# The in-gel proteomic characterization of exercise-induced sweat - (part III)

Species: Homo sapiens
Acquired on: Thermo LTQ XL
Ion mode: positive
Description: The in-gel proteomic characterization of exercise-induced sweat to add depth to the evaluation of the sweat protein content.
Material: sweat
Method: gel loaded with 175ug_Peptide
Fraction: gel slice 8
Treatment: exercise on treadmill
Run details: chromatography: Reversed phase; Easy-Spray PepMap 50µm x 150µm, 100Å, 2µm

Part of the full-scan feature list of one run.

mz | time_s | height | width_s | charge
499.262 | 1197 | 5.6e3 | 160 | -
516.314 | 1197 | 4.2e3 | 229 | -
668.274 | 1197 | 3.2e3 | 97 | -
428.225 | 1197 | 3.0e3 | 57 | -
629.206 | 1197 | 2.8e3 | 89 | -
430.853 | 1197 | 2.6e3 | 54 | -
640.195 | 1205 | 4.1e3 | 126 | -
511.171 | 1205 | 3.5e3 | 176 | -
642.191 | 1205 | 3.2e3 | 57 | -
597.255 | 1211 | 2.0e3 | 78 | -
515.347 | 1215 | 2.9e3 | 51 | -
521.288 | 1215 | 1.9e3 | 24 | -
638.254 | 1219 | 3.3e3 | 86 | -
616.273 | 1221 | 4.1e3 | 185 | -
717.335 | 1221 | 3.8e3 | 19 | -
682.867 | 1221 | 2.0e3 | 30 | -
655.282 | 1225 | 5.7e3 | 225 | -
879.417 | 1230 | 3.5e3 | 106 | -
382.117 | 1230 | 3.3e3 | 169 | -
385.220 | 1235 | 5.9e3 | 58 | -
531.199 | 1235 | 2.6e3 | 56 | -
359.241 | 1244 | 1.2e4 | 80 | -
895.427 | 1244 | 7.5e3 | 110 | 1
1151.514 | 1244 | 7.4e3 | 44 | -
611.315 | 1244 | 6.8e3 | 52 | -
399.235 | 1244 | 5.3e3 | 116 | -
566.218 | 1244 | 4.8e3 | 57 | -
564.768 | 1244 | 4.6e3 | 102 | -
587.737 | 1244 | 4.3e3 | 34 | -
575.759 | 1244 | 4.3e3 | 110 | 2
944.446 | 1244 | 3.7e3 | 60 | -
1099.504 | 1244 | 3.3e3 | 51 | -
873.408 | 1244 | 3.2e3 | 60 | -
1210.440 | 1244 | 2.7e3 | 70 | -
355.198 | 1244 | 2.6e3 | 39 | -
373.136 | 1253 | 6.3e3 | 97 | -
361.026 | 1253 | 3.5e3 | 255 | -
802.371 | 1253 | 3.2e3 | 107 | -
379.195 | 1253 | 2.4e3 | 97 | -
453.282 | 1253 | 2.4e3 | 97 | -
908.448 | 1262 | 6.1e3 | 245 | -
638.326 | 1262 | 4.6e3 | 103 | -
586.749 | 1262 | 3.2e3 | 67 | -
469.324 | 1262 | 2.0e3 | 74 | -
758.388 | 1269 | 7.0e3 | 84 | -
497.291 | 1269 | 6.9e3 | 72 | -
374.240 | 1269 | 2.9e3 | 75 | -
1203.422 | 1269 | 2.1e3 | 58 | -
731.334 | 1278 | 5.5e3 | 103 | -
887.450 | 1278 | 4.0e3 | 111 | -
1204.429 | 1278 | 3.7e3 | 112 | -
698.370 | 1278 | 3.6e3 | 138 | -
925.395 | 1278 | 2.1e3 | 75 | -
660.297 | 1287 | 6.7e3 | 101 | -
587.304 | 1287 | 3.0e3 | 100 | -
370.882 | 1287 | 2.9e3 | 208 | -
495.181 | 1287 | 2.2e3 | 75 | -
374.854 | 1287 | 2.1e3 | 43 | -
438.162 | 1295 | 2.8e3 | 88 | -
495.304 | 1300 | 3.1e3 | 75 | -
605.226 | 1300 | 2.8e3 | 52 | -
1181.440 | 1302 | 4.5e3 | 111 | -
583.742 | 1302 | 2.3e3 | 99 | -
589.260 | 1305 | 7.9e3 | 77 | -
393.298 | 1305 | 4.4e3 | 158 | -
587.738 | 1305 | 4.3e3 | 22 | -
535.296 | 1305 | 3.6e3 | 121 | -
471.293 | 1305 | 3.4e3 | 97 | -
873.409 | 1305 | 2.3e3 | 22 | -
676.388 | 1310 | 5.4e3 | 233 | -
816.412 | 1310 | 5.3e3 | 119 | -
1182.446 | 1314 | 4.0e3 | 162 | -
453.125 | 1314 | 1.8e3 | 33 | -
850.467 | 1323 | 8.3e3 | 121 | 1
590.262 | 1323 | 2.3e3 | 35 | -
1197.550 | 1332 | 4.1e3 | 73 | -
1153.491 | 1332 | 3.9e3 | 134 | -
883.391 | 1332 | 3.0e3 | 110 | -
1167.480 | 1332 | 2.6e3 | 44 | -
531.093 | 1332 | 2.4e3 | 93 | -
519.225 | 1332 | 2.4e3 | 77 | -
925.395 | 1340 | 2.3e3 | 37 | -
447.185 | 1356 | 5.0e3 | 151 | -
515.283 | 1356 | 1.8e3 | 55 | -
1083.512 | 1369 | 1.1e4 | 65 | -
828.422 | 1369 | 3.8e3 | 53 | -
616.963 | 1369 | 2.4e3 | 68 | -
1069.523 | 1378 | 1.0e4 | 55 | -
1089.530 | 1378 | 8.0e3 | 55 | 1
518.222 | 1378 | 6.4e3 | 147 | -
357.177 | 1378 | 6.1e3 | 83 | -
444.037 | 1378 | 5.0e3 | 51 | -
626.918 | 1378 | 4.8e3 | 181 | -
924.392 | 1387 | 1.1e4 | 111 | -
1198.960 | 1387 | 1.0e4 | 38 | -
384.188 | 1387 | 9.0e3 | 38 | -
461.002 | 1387 | 8.0e3 | 165 | -
534.276 | 1387 | 6.1e3 | 37 | -
472.252 | 1387 | 5.5e3 | 37 | -
1096.485 | 1387 | 4.9e3 | 37 | -
